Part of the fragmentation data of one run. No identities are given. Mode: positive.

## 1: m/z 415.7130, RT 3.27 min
70.0656 123
84.0428 89
90.0568 91
112.0884 87
183.1236 169
183.1457 109
188.0947 78
200.1036 198
200.1516 76
201.0873 159
213.0866 98
227.1151 182
255.1063 125
272.1357 999
273.1404 71
315.1779 480
316.1819 96
358.1589 107
375.1810 336
376.1884 102
386.1521 63
403.1756 498
404.1749 150

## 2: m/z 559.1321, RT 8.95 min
223.0612 122
224.0604 63
225.0597 101
226.0500 33
227.0331 27
285.0103 100
286.0104 36
287.0074 68
298.0905 23
299.0599 54
300.0641 46
301.0566 102
302.0600 27
355.0726 44
356.0700 67
357.0687 142
358.0702 44
359.0714 24
559.1314 999

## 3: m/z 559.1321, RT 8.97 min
223.0606 76
224.0597 38
225.0555 100
226.0462 43
227.0438 36
286.0118 28
299.0587 95
300.0586 31
301.0626 84
302.0626 39
355.0684 48
356.0764 33
357.0668 90
358.0664 49
361.0258 42
559.1317 999

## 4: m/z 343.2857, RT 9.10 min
82.0675 40
86.0970 90
124.9998 278
184.0353 39
184.0726 999
256.2593 43
264.2673 672
265.2715 94

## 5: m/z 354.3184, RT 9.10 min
82.0659 30
86.0977 90
98.9843 33
124.9996 208
184.0726 999
185.0741 66
256.2637 47
264.2681 735
265.2713 187

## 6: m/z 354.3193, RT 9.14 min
82.0658 32
86.0975 66
124.9993 195
184.0732 999
185.0766 63
256.2632 30
264.2687 752
265.2719 156

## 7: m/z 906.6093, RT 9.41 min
188.0916 72
220.0357 81
263.2376 39
286.0670 35
304.0755 50
601.5107 39
603.5343 999
604.5377 508
605.5388 72
621.4925 40
623.5013 33
624.5106 31
666.4834 49
725.5508 38
822.5717 38
889.6017 34
903.7404 588
904.7466 393

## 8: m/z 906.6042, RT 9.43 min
188.0910 101
220.0375 49
263.2359 32
286.0667 30
601.5110 45
603.5345 999
604.5383 391
605.5398 102
623.5029 44
725.5575 47
822.5638 45
870.5801 35
902.7382 35
903.6535 33
903.7413 448
904.7452 296
906.6102 37

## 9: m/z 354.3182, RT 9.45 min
86.0971 112
93.0711 38
124.9998 207
184.0733 999
185.0744 65
256.2608 30
264.2694 699
265.2702 100

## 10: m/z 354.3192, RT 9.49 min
82.0653 32
86.0980 36
124.9998 213
184.0733 999
185.0764 37
264.2680 798
265.2711 116

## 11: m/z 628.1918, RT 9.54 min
73.0478 85
91.0574 59
149.0440 92
167.0556 77
207.0310 30
223.0630 612
224.0626 134
225.0421 350
226.0452 63
227.0379 45
266.9982 111
267.9993 38
281.0514 125
282.0514 47
285.0088 441
286.0102 123
287.0104 60
297.0783 100
298.0831 36
299.0609 562
300.0612 181
301.0607 78
341.0158 58
342.0131 30
355.0697 999
356.0700 368
357.0697 250
358.0626 30
359.0293 317
360.0280 85
361.0230 44
371.1013 165
372.1022 69
373.0840 87
429.0892 109
445.1107 52

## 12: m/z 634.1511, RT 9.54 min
223.0629 40
224.0630 32
225.0483 45
227.0389 32
285.0044 33
286.0085 42
287.0001 48
299.0621 61
300.0614 41
301.0578 35
355.0692 55
356.0707 109
357.0628 121
358.0690 88
359.0237 37
361.0252 32
373.0991 36
634.1503 999

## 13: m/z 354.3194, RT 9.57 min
86.0972 47
124.9995 150
184.0726 999
185.0775 75
256.2638 37
264.2672 412
265.2739 117

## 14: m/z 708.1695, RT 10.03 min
184.0731 999
185.0758 96
708.1699 301

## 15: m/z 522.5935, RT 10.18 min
184.0756 107
240.2727 52
381.3379 47
522.5980 999

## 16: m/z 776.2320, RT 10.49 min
73.0468 42
91.0581 34
149.0437 81
167.0561 64
184.0734 845
223.0631 338
224.0643 70
225.0436 147
226.0436 30
266.9972 75
281.0505 110
285.0088 225
286.0096 57
297.0832 114
299.0609 538
300.0625 116
301.0599 59
341.0170 115
355.0699 999
356.0699 392
357.0688 175
358.0669 45
359.0288 376
360.0280 118
361.0281 52
371.1016 361
372.1042 128
373.0905 91
387.2901 49
415.0379 63
429.0887 234
430.0896 85
431.0858 92
445.1190 98
447.1150 33
503.1075 41

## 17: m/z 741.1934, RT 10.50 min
73.0484 61
147.0654 110
149.0443 317
167.0556 273
184.0725 566
221.0831 118
225.0427 234
239.0935 320
240.0963 77
281.0504 319
282.0519 82
285.0096 113
293.2819 51
299.0615 999
300.0614 266
301.0570 119
341.0168 167
342.0199 57
344.9763 172
355.0684 184
356.0719 64
359.0283 589
360.0299 120
361.0280 89
361.2734 339
362.2756 132
378.2760 91
415.0358 296
416.0370 133
417.0321 82
429.0873 103
430.0848 48
503.1059 56
597.5245 57
598.5233 52
601.5189 67

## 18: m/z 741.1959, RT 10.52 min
73.0479 94
121.1024 77
147.0668 120
147.1189 66
149.0460 380
167.0551 280
184.0728 999
221.0836 87
225.0436 203
239.0934 264
280.2967 122
281.0496 236
285.0119 129
293.2837 157
299.0629 903
300.0615 257
301.0570 162
341.0131 147
344.9756 183
355.0687 226
356.0706 92
357.0678 69
359.0284 496
360.0264 124
361.0274 118
361.2729 937
362.2760 230
378.2801 175
415.0366 219
416.0409 95
429.0910 145
503.1087 71
569.3094 75
597.5266 133
601.5206 89
625.3693 79

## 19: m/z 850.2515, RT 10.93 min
149.0442 56
167.0553 71
223.0637 244
224.0647 50
225.0421 66
239.0938 43
266.9977 45
281.0497 100
282.0510 33
285.0090 150
286.0109 53
287.0060 31
297.0822 101
299.0611 370
300.0611 91
301.0574 50
341.0157 106
342.0201 40
355.0699 999
356.0705 383
357.0681 200
358.0676 48
359.0287 335
360.0311 77
361.0291 67
371.1006 354
372.1012 167
373.0928 83
415.0392 45
429.0885 255
430.0876 101
431.0883 72
445.1169 96
446.1204 64

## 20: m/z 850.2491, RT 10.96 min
149.0430 51
167.0536 37
223.0629 239
224.0643 47
225.0425 95
239.0959 38
266.9963 61
281.0492 101
285.0092 186
286.0104 47
287.0074 39
297.0805 136
298.0813 37
299.0617 340
300.0617 97
341.0182 76
355.0690 999
356.0698 367
357.0665 200
358.0625 32
359.0291 276
360.0305 100
361.0307 71
371.1006 362
372.1016 125
373.0852 76
374.0912 32
415.0350 55
429.0876 220
430.0911 96
431.0893 72
445.1189 82

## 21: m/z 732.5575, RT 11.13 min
184.0354 30
184.0732 999
185.0754 124
732.5506 117

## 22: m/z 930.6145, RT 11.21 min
87.0442 36
157.1264 37
203.1287 28
339.1679 39
417.2390 35
533.3307 45
591.3742 55
599.5054 37
601.5127 53
602.5330 39
649.4025 44
707.4487 51
881.5878 33
928.1315 38
928.6313 27
930.6135 999

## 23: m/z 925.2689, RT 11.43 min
149.0444 103
167.0545 51
221.0829 48
223.0626 205
224.0641 54
225.0455 79
239.0871 65
281.0482 122
285.0069 192
287.0092 52
297.0859 98
299.0596 371
300.0598 98
301.0613 90
337.1637 50
341.0150 79
355.0698 999
356.0693 422
357.0677 325
359.0252 252
360.0257 102
361.0275 85
371.1020 584
372.1030 202
373.0953 172
374.1007 74
415.0354 51
429.0894 342
430.0902 197
431.0900 61
445.1198 186
446.1218 51
447.1107 63
601.5192 115
922.0090 102
923.0103 48

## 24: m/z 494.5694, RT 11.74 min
492.5508 102
494.5662 999

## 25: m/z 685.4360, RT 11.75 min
552.3406 8
685.4359 999

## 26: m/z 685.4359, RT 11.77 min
553.3378 6
685.4358 999

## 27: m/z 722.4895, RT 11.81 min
148.9953 43
495.2649 146
496.2698 100
551.3254 229
552.3328 74
577.5192 45
607.3937 185
608.3918 103
663.4498 132
664.4534 70
685.4347 999
686.4364 250

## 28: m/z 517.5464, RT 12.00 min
515.5291 73
517.5458 999

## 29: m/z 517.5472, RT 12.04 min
515.3297 63
517.5441 999

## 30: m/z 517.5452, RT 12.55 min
515.3837 53
515.5369 52
517.5448 999

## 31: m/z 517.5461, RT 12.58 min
515.3494 74
515.5417 43
517.5468 999

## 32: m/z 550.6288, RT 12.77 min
550.5089 47
550.6288 999

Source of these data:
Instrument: maXis
This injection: method: C18 RP-UHPLC, positive mode LC-MS/MS, Bruker maXis Impact; run type: blank
Project: GFOP - Food - Plate22 grain complex
Keywords: Global FoodOmics, GFOP, grain, complex, metabolome, microbiome
